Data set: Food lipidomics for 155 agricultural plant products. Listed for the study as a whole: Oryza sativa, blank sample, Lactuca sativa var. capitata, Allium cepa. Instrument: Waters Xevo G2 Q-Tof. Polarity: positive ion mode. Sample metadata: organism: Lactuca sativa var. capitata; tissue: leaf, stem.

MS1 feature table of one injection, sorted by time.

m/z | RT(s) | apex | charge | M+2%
587.5760 | 399 | 1.0e3 | 1 | -
170.1324 | 399 | 8.8e2 | - | -
866.6895 | 399 | 4.7e2 | - | -
712.4987 | 399 | 3.8e2 | - | -
169.1263 | 399 | 3.6e2 | - | -
708.7021 | 399 | 2.7e2 | - | -
129.1049 | 399 | 2.5e2 | - | -
1077.8342 | 399 | 5.0e2 | - | -
650.6427 | 399 | 3.9e2 | - | -
784.5604 | 399 | 2.9e2 | - | -
867.6753 | 399 | 2.3e2 | - | -
862.7456 | 399 | 5.1e2 | - | -
894.5469 | 399 | 5.0e2 | - | -
149.0283 | 399 | 4.7e2 | - | -
714.4999 | 399 | 4.4e2 | - | -
142.9428 | 399 | 3.9e2 | - | -
889.7761 | 399 | 3.2e2 | - | -
427.3857 | 399 | 3.0e2 | - | -
781.5277 | 400 | 3.9e2 | - | -
279.1565 | 400 | 3.8e2 | - | -
199.1677 | 400 | 3.8e2 | - | -
591.6046 | 400 | 3.3e2 | - | -
167.0396 | 400 | 2.7e2 | - | -
868.6896 | 400 | 8.2e2 | - | -
536.5062 | 400 | 7.1e2 | - | -
664.6643 | 400 | 6.4e2 | - | -
171.1518 | 400 | 3.1e2 | - | -
760.5782 | 400 | 2.9e2 | - | -
563.5306 | 400 | 2.9e2 | - | -
190.9606 | 400 | 1.1e3 | - | -
553.4406 | 400 | 6.0e2 | - | -
892.5267 | 400 | 5.2e2 | - | -
651.6457 | 400 | 3.0e2 | - | -
241.2071 | 400 | 2.4e2 | - | -
149.9334 | 401 | 1.1e3 | - | -
664.6512 | 401 | 5.7e2 | - | -
930.6238 | 401 | 2.8e2 | - | -
756.5580 | 401 | 8.6e2 | - | -
544.5408 | 401 | 3.4e2 | - | -
865.6893 | 401 | 2.6e2 | - | -
779.5255 | 401 | 2.5e2 | - | -
910.7547 | 401 | 4.5e2 | - | -
1464.9490 | 401 | 3.7e2 | - | -
714.5092 | 401 | 2.9e2 | - | -
149.0232 | 401 | 1.1e3 | - | -
887.7392 | 401 | 5.0e2 | - | -
866.6428 | 401 | 4.7e2 | - | -
886.6508 | 401 | 4.2e2 | - | -
429.3760 | 401 | 2.9e2 | - | -
1463.9666 | 402 | 8.5e2 | - | -
620.5769 | 402 | 6.6e2 | - | -
885.7087 | 402 | 7.2e2 | - | -
169.1343 | 402 | 6.9e2 | - | -
715.5188 | 402 | 2.9e2 | - | -
708.6794 | 402 | 2.7e2 | - | -
188.9619 | 402 | 9.8e2 | - | -
552.5355 | 402 | 8.2e2 | 1 | -
553.4192 | 402 | 6.8e2 | - | -
884.7346 | 402 | 4.4e2 | - | -
207.1627 | 402 | 4.0e2 | - | -
781.6375 | 402 | 2.4e2 | - | -
781.5546 | 402 | 4.5e2 | - | -
784.5718 | 402 | 4.5e2 | - | -
929.5862 | 402 | 2.9e2 | - | -
1026.8353 | 402 | 2.3e2 | - | -
279.0945 | 403 | 3.2e2 | - | -
882.6891 | 403 | 3.1e2 | - | -
846.7096 | 403 | 2.5e2 | - | -
646.6034 | 403 | 6.0e2 | - | -
392.2873 | 403 | 3.5e2 | - | -
575.4995 | 403 | 2.5e2 | - | -
429.3655 | 403 | 5.5e2 | - | -
750.6206 | 403 | 4.0e2 | - | -
129.1047 | 403 | 3.5e2 | - | -
751.6735 | 403 | 5.0e2 | - | -
892.5247 | 403 | 3.0e2 | - | -
826.7163 | 403 | 3.0e2 | - | -
947.7644 | 403 | 2.6e2 | - | -
893.5373 | 404 | 7.7e2 | - | -
869.6716 | 404 | 3.7e2 | - | -
183.1527 | 404 | 3.5e2 | - | -
895.5386 | 404 | 3.2e2 | - | -
139.1239 | 404 | 2.4e2 | - | -
720.6440 | 404 | 9.7e2 | 1 | -
1464.9789 | 404 | 3.8e2 | - | -
738.6698 | 404 | 2.6e2 | - | -
151.1264 | 404 | 2.6e2 | - | -
894.5478 | 404 | 4.6e2 | - | -
535.4332 | 404 | 4.2e2 | - | -
1463.0048 | 404 | 3.6e2 | - | -
171.1360 | 404 | 3.5e2 | - | -
886.6878 | 404 | 2.6e2 | - | -
147.9392 | 405 | 3.2e2 | - | -
688.5027 | 405 | 2.7e2 | - | -
1463.9905 | 405 | 7.7e2 | - | -
749.6190 | 405 | 5.7e2 | - | -
429.3695 | 405 | 4.9e2 | - | -
746.6446 | 405 | 3.9e2 | - | -
167.0387 | 405 | 3.6e2 | - | -
892.5018 | 405 | 2.5e2 | - | -
908.5127 | 405 | 2.4e2 | - | -
889.6961 | 405 | 6.1e2 | - | -
1462.9366 | 405 | 5.1e2 | - | -
580.4528 | 405 | 3.5e2 | - | -
753.6944 | 405 | 3.4e2 | - | -
828.6285 | 405 | 2.8e2 | - | -
594.5794 | 405 | 2.7e2 | - | -
896.6965 | 405 | 2.7e2 | - | -
604.5743 | 405 | 2.6e2 | - | -
169.1357 | 406 | 5.4e2 | - | -
778.5430 | 406 | 5.4e2 | - | -
279.1573 | 406 | 3.5e2 | - | -
129.1072 | 406 | 3.3e2 | - | -
929.7405 | 406 | 3.2e2 | - | -
558.5233 | 406 | 5.1e2 | - | -
392.2888 | 406 | 3.4e2 | - | -
670.6311 | 406 | 2.9e2 | - | -
907.5297 | 406 | 2.3e2 | - | -
190.9588 | 406 | 9.5e2 | - | -
714.5118 | 406 | 5.2e2 | - | -
1462.9737 | 406 | 4.9e2 | - | -
856.6736 | 406 | 4.9e2 | - | -
750.6433 | 406 | 4.0e2 | - | -
552.4309 | 406 | 3.8e2 | - | -
894.5362 | 406 | 5.9e2 | - | -
783.5518 | 406 | 4.7e2 | - | -
708.6597 | 406 | 4.5e2 | - | -
752.6857 | 406 | 3.5e2 | - | -
757.5537 | 406 | 3.3e2 | - | -
536.4278 | 406 | 3.1e2 | - | -
1438.9711 | 406 | 2.9e2 | - | -
712.4860 | 406 | 2.7e2 | - | -
427.3744 | 406 | 2.3e2 | - | -
720.6447 | 407 | 5.9e2 | - | -
552.5275 | 407 | 5.9e2 | - | -
149.9333 | 407 | 1.0e3 | - | -
872.7081 | 407 | 6.1e2 | - | -
873.5731 | 407 | 4.3e2 | - | -
869.6716 | 407 | 3.5e2 | - | -
1445.9618 | 407 | 3.2e2 | - | -
715.5127 | 407 | 2.8e2 | - | -
188.9577 | 407 | 1.0e3 | - | -
690.5034 | 407 | 9.1e2 | - | -
888.7046 | 407 | 7.8e2 | 1 | -
872.6751 | 407 | 4.1e2 | - | -
183.1484 | 407 | 3.9e2 | - | -
581.4586 | 407 | 2.5e2 | - | -
884.7152 | 407 | 9.1e2 | - | -
756.5374 | 407 | 4.3e2 | - | -
139.1272 | 407 | 3.1e2 | - | -
1462.9350 | 408 | 6.6e2 | - | -
893.5289 | 408 | 6.3e2 | - | -
721.6354 | 408 | 6.0e2 | - | -
1464.9907 | 408 | 5.3e2 | - | -
716.5265 | 408 | 5.0e2 | - | -
429.3759 | 408 | 4.6e2 | - | -
696.6300 | 408 | 3.8e2 | - | -
911.7316 | 408 | 2.8e2 | - | -
151.1268 | 408 | 3.5e2 | - | -
872.7201 | 408 | 3.0e2 | - | -
757.5686 | 408 | 2.8e2 | - | -
870.7122 | 408 | 9.6e2 | - | -
842.6557 | 408 | 3.0e2 | - | -
862.7001 | 408 | 2.7e2 | - | -
535.4316 | 408 | 9.5e2 | - | -
886.7591 | 408 | 6.9e2 | - | -
1463.9706 | 408 | 5.0e2 | 1 | -
786.5814 | 408 | 2.3e2 | - | -
894.5215 | 409 | 5.6e2 | - | -
661.6310 | 409 | 5.6e2 | - | -
670.6231 | 409 | 5.5e2 | - | -
552.5336 | 409 | 4.7e2 | - | -
708.6512 | 409 | 4.1e2 | - | -
708.6322 | 409 | 3.6e2 | - | -
777.7102 | 409 | 3.2e2 | - | -
845.7027 | 409 | 2.6e2 | - | -
279.1646 | 409 | 4.3e2 | - | -
580.4676 | 409 | 3.6e2 | - | -
856.6683 | 409 | 2.7e2 | - | -
670.6396 | 409 | 2.4e2 | - | -
188.9612 | 409 | 8.6e2 | - | -
759.5681 | 409 | 4.5e2 | - | -
856.5164 | 409 | 3.6e2 | - | -
892.5095 | 409 | 3.0e2 | - | -
552.5470 | 409 | 2.9e2 | - | -
784.5726 | 409 | 2.7e2 | - | -
128.1106 | 409 | 2.3e2 | - | -
701.6537 | 410 | 1.1e3 | - | -
190.9596 | 410 | 9.5e2 | - | -
702.6753 | 410 | 8.3e2 | - | -
171.1514 | 410 | 3.9e2 | - | -
780.5558 | 410 | 9.5e2 | - | -
750.6101 | 410 | 4.5e2 | - | -
1438.9486 | 410 | 2.8e2 | - | -
893.5391 | 410 | 6.2e2 | 1 | 43
778.5233 | 411 | 5.4e2 | - | -
167.0373 | 411 | 4.9e2 | - | -
674.6323 | 411 | 3.9e2 | - | -
716.6544 | 411 | 3.1e2 | - | -
621.5872 | 411 | 2.6e2 | - | -
1439.9609 | 411 | 9.3e2 | - | -
906.2566 | 411 | 5.8e2 | - | -
703.6696 | 411 | 4.7e2 | - | -
868.6939 | 411 | 4.0e2 | - | -
338.3453 | 411 | 3.9e2 | - | -
635.5890 | 411 | 3.5e2 | - | -
720.6596 | 411 | 2.7e2 | - | -
844.5902 | 411 | 2.4e2 | - | -
700.6542 | 411 | 4.2e2 | - | -
709.6447 | 411 | 4.1e2 | - | -
1466.0092 | 411 | 3.7e2 | - | -
898.7297 | 411 | 3.5e2 | - | -
872.7278 | 411 | 2.6e2 | - | -
702.6437 | 411 | 8.3e2 | - | -
907.2599 | 411 | 6.7e2 | - | -
714.5021 | 411 | 4.3e2 | - | -
1462.9752 | 411 | 4.1e2 | - | -
580.4493 | 411 | 3.7e2 | - | -
167.0354 | 411 | 3.6e2 | - | -
183.1487 | 411 | 3.5e2 | - | -
674.6568 | 411 | 2.4e2 | - | -
730.6706 | 412 | 5.7e2 | - | -
906.2731 | 412 | 5.5e2 | - | -
149.0309 | 412 | 5.4e2 | - | -
156.1142 | 412 | 3.5e2 | - | -
780.5377 | 412 | 7.6e2 | - | -
865.7403 | 412 | 6.0e2 | - | -
397.3784 | 412 | 5.6e2 | - | -
894.5315 | 412 | 3.9e2 | - | -
689.6546 | 412 | 3.0e2 | - | -
934.7807 | 412 | 2.9e2 | - | -
908.2607 | 412 | 4.1e2 | - | -
415.4015 | 412 | 3.7e2 | - | -
1052.8042 | 412 | 3.4e2 | - | -
735.6641 | 412 | 2.5e2 | - | -
865.6275 | 412 | 1.1e3 | - | -
905.7759 | 412 | 6.1e2 | - | -
1463.9834 | 412 | 3.8e2 | - | -
688.6598 | 413 | 6.1e2 | - | -
681.6137 | 413 | 4.0e2 | - | -
730.6449 | 413 | 2.9e2 | - | -
716.5186 | 413 | 2.6e2 | - | -
170.1311 | 413 | 9.7e2 | - | -
981.8254 | 413 | 4.7e2 | - | -
845.7009 | 413 | 4.5e2 | - | -
690.4765 | 413 | 3.6e2 | - | -
864.7244 | 413 | 3.6e2 | - | -
130.0519 | 413 | 3.0e2 | - | -
171.1524 | 413 | 2.8e2 | - | -
832.6967 | 413 | 2.4e2 | - | -
906.7873 | 413 | 9.6e2 | - | -
866.6266 | 413 | 4.9e2 | - | -
781.5497 | 413 | 4.5e2 | - | -
1438.9879 | 413 | 4.5e2 | - | -
892.7764 | 413 | 4.0e2 | - | -
759.6001 | 413 | 3.0e2 | - | -
930.7442 | 413 | 3.0e2 | - | -
845.6809 | 413 | 2.4e2 | - | -
922.6776 | 413 | 2.3e2 | - | -
782.5724 | 414 | 1.0e3 | - | -
846.7058 | 414 | 8.1e2 | - | -
935.7695 | 414 | 7.4e2 | - | -
893.5505 | 414 | 3.9e2 | - | -
832.7244 | 414 | 3.3e2 | - | -
908.7778 | 414 | 2.6e2 | - | -
756.5482 | 414 | 6.3e2 | - | -
894.5178 | 414 | 5.7e2 | - | -
171.1483 | 414 | 5.2e2 | - | -
279.0942 | 414 | 4.3e2 | - | -
872.7019 | 414 | 2.8e2 | - | -
620.5972 | 414 | 2.6e2 | - | -
884.7403 | 414 | 2.5e2 | - | -
712.5035 | 414 | 2.4e2 | - | -
1052.8429 | 414 | 3.8e2 | - | -
207.1546 | 414 | 3.1e2 | - | -
1439.9850 | 415 | 6.7e2 | - | -
980.8210 | 415 | 5.3e2 | - | -
183.1434 | 415 | 4.3e2 | - | -
892.5292 | 415 | 3.2e2 | - | -
536.5171 | 415 | 2.6e2 | - | -
207.1615 | 415 | 2.5e2 | - | -
549.5245 | 415 | 2.4e2 | - | -
139.1248 | 415 | 2.3e2 | - | -
906.7723 | 415 | 1.1e3 | - | -
831.6911 | 415 | 6.2e2 | - | -
662.6233 | 415 | 3.4e2 | - | -
890.7100 | 415 | 2.8e2 | - | -
995.8490 | 415 | 2.3e2 | - | -
758.5732 | 415 | 7.9e2 | - | -
894.5377 | 415 | 5.1e2 | - | -
888.7229 | 415 | 4.1e2 | - | -
783.5653 | 415 | 3.5e2 | 1 | -
425.3807 | 415 | 3.3e2 | - | -
552.4295 | 415 | 3.0e2 | - | -
872.5622 | 415 | 9.6e2 | - | -
907.7871 | 415 | 6.8e2 | - | -
1462.9532 | 415 | 5.5e2 | - | -
889.6854 | 415 | 4.5e2 | - | -
1465.9848 | 415 | 3.5e2 | - | -
564.5897 | 415 | 3.3e2 | - | -
872.5799 | 416 | 1.1e3 | - | -
169.1215 | 416 | 5.9e2 | - | -
1438.9670 | 416 | 5.0e2 | - | -
872.6690 | 416 | 4.0e2 | - | -
183.1510 | 416 | 3.8e2 | - | -
846.7150 | 416 | 4.9e2 | - | -
564.5741 | 416 | 2.7e2 | - | -
209.0824 | 416 | 2.5e2 | - | -
1467.0149 | 416 | 4.4e2 | - | -
392.2974 | 416 | 3.0e2 | - | -
895.5445 | 416 | 2.3e2 | - | -
170.1293 | 416 | 8.5e2 | - | -
845.7038 | 416 | 3.0e2 | - | -
872.6427 | 416 | 2.4e2 | - | -
582.5829 | 417 | 6.9e2 | - | -
598.6074 | 417 | 5.0e2 | - | -
868.6777 | 417 | 4.9e2 | - | -
167.0318 | 417 | 4.0e2 | - | -
892.7740 | 417 | 3.6e2 | - | -
872.7005 | 417 | 3.5e2 | - | -
199.1654 | 417 | 2.8e2 | - | -
563.5667 | 417 | 5.8e2 | - | -
535.4213 | 417 | 9.3e2 | 1 | -
756.5306 | 417 | 6.5e2 | - | -
831.7056 | 417 | 5.2e2 | - | -
535.5049 | 417 | 5.1e2 | - | -
876.6969 | 417 | 4.1e2 | - | -
812.6493 | 417 | 3.4e2 | - | -
429.3725 | 417 | 2.9e2 | - | -
251.1308 | 417 | 2.4e2 | - | -
170.1337 | 418 | 6.2e2 | - | -
887.7471 | 418 | 4.6e2 | - | -
151.1245 | 418 | 2.8e2 | - | -
685.6038 | 418 | 2.5e2 | - | -
868.6349 | 418 | 2.3e2 | - | -
847.2945 | 418 | 5.4e2 | - | -
849.2936 | 418 | 4.3e2 | - | -
778.5193 | 418 | 4.2e2 | - | -
892.5392 | 418 | 4.0e2 | - | -
551.4218 | 418 | 3.5e2 | - | -
786.6041 | 418 | 2.4e2 | - | -
714.5056 | 418 | 8.0e2 | - | -
167.0362 | 418 | 3.9e2 | - | -
392.2780 | 418 | 2.6e2 | - | -
756.5525 | 418 | 6.8e2 | - | -
1462.9696 | 418 | 4.7e2 | - | -
603.5612 | 418 | 4.5e2 | - | -
829.6337 | 418 | 4.2e2 | - | -
876.7119 | 418 | 3.9e2 | - | -
596.6019 | 418 | 3.2e2 | - | -
888.7068 | 418 | 2.8e2 | - | -
712.4721 | 418 | 2.8e2 | - | -
779.5392 | 418 | 2.7e2 | - | -
581.4797 | 418 | 2.5e2 | - | -
690.5000 | 419 | 7.3e2 | - | -
783.5709 | 419 | 4.1e2 | - | -
846.2890 | 419 | 9.6e2 | - | -
780.5476 | 419 | 8.8e2 | - | -
580.4646 | 419 | 6.7e2 | - | -
886.7422 | 419 | 5.9e2 | - | -
912.7587 | 419 | 2.8e2 | - | -
1464.9437 | 419 | 2.7e2 | - | -
873.5741 | 419 | 5.1e2 | - | -
1438.9862 | 419 | 4.3e2 | - | -
870.7063 | 419 | 6.3e2 | - | -
895.5417 | 420 | 3.5e2 | - | -
892.5229 | 420 | 3.2e2 | - | -
155.1144 | 420 | 2.7e2 | - | -
847.2712 | 420 | 5.3e2 | - | -
727.6156 | 420 | 2.5e2 | - | -
149.9275 | 420 | 7.1e2 | - | -
1465.0022 | 420 | 6.4e2 | - | -
757.5440 | 420 | 5.5e2 | - | -
800.7405 | 420 | 5.1e2 | 1 | -
1465.9731 | 420 | 3.6e2 | - | -
563.5298 | 420 | 3.4e2 | - | -
445.3656 | 420 | 3.2e2 | - | -
801.7634 | 420 | 2.9e2 | - | -
167.0364 | 420 | 7.1e2 | - | -
712.4917 | 420 | 5.4e2 | - | -
893.5232 | 420 | 4.7e2 | - | -
1447.9551 | 420 | 4.0e2 | 1 | -
784.5797 | 420 | 3.7e2 | - | -
279.1631 | 420 | 2.5e2 | - | -
397.3820 | 420 | 2.4e2 | - | -
581.4606 | 421 | 3.9e2 | - | -
1440.9607 | 421 | 3.8e2 | - | -
781.5550 | 421 | 3.5e2 | - | -
828.6161 | 421 | 2.3e2 | - | -
595.4759 | 421 | 2.3e2 | - | -
723.6657 | 421 | 1.1e3 | - | -
149.9333 | 421 | 1.1e3 | - | -
856.5250 | 421 | 8.9e2 | - | -
780.5119 | 421 | 8.0e2 | - | -
549.5313 | 421 | 3.2e2 | - | -
550.4096 | 421 | 2.7e2 | - | -
891.7111 | 421 | 4.5e2 | - | -
870.7284 | 421 | 3.9e2 | - | -
894.5410 | 421 | 3.9e2 | - | -
535.5012 | 421 | 3.1e2 | - | -
